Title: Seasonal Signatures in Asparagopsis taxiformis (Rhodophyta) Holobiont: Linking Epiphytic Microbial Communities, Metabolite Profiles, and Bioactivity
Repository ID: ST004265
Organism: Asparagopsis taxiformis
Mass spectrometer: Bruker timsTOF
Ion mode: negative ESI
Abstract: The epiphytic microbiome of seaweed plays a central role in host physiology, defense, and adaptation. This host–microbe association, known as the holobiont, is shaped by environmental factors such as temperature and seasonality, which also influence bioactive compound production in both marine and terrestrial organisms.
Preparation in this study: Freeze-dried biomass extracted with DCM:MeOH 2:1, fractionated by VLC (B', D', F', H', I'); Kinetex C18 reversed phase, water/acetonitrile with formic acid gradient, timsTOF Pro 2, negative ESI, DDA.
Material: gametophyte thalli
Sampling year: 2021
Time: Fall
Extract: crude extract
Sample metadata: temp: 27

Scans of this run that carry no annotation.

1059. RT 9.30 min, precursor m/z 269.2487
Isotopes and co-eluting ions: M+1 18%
mz = [269.2486];
intensity = [10000];

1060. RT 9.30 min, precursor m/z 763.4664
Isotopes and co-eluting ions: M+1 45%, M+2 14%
mz = [126.9048, 329.2870, 763.4675];
intensity = [1111, 497, 10000];

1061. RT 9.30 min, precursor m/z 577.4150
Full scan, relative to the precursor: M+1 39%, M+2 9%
mz = [126.9059, 130.9440, 241.1822, 243.1966, 244.1978, 333.2088, 577.4148];
intensity = [540, 540, 408, 10000, 871, 805, 2084];

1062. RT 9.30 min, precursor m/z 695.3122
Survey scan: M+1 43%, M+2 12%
mz = [695.2840, 695.3250];
intensity = [8296, 10000];

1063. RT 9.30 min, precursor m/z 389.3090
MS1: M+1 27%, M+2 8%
mz = [329.2847];
intensity = [10000];

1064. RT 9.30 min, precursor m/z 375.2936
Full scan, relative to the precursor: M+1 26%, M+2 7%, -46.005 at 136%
mz = [281.2458];
intensity = [10000];

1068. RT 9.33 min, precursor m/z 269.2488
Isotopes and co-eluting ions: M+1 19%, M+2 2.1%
mz = [268.7521, 269.2496];
intensity = [458, 10000];

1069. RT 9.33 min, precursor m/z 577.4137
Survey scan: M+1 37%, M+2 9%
mz = [126.9056, 197.1922, 243.1960, 244.2008, 257.2119, 319.1970, 333.2141, 577.4144];
intensity = [2296, 567, 10000, 1395, 2732, 625, 1105, 1976];

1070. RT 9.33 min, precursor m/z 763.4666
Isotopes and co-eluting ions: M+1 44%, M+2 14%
mz = [126.9055, 139.0059, 675.9185, 763.4645];
intensity = [2491, 611, 595, 10000];

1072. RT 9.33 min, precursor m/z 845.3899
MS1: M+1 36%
mz = [126.9047, 397.1354, 843.3889, 845.3884];
intensity = [10000, 690, 3413, 4556];

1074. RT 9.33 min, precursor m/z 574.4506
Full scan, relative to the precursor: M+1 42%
mz = [126.9027, 257.2131, 267.9043, 269.2493, 574.4514];
intensity = [3796, 2654, 1142, 2469, 10000];

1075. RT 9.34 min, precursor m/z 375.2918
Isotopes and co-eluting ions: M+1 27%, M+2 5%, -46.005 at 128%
mz = [281.2444];
intensity = [10000];
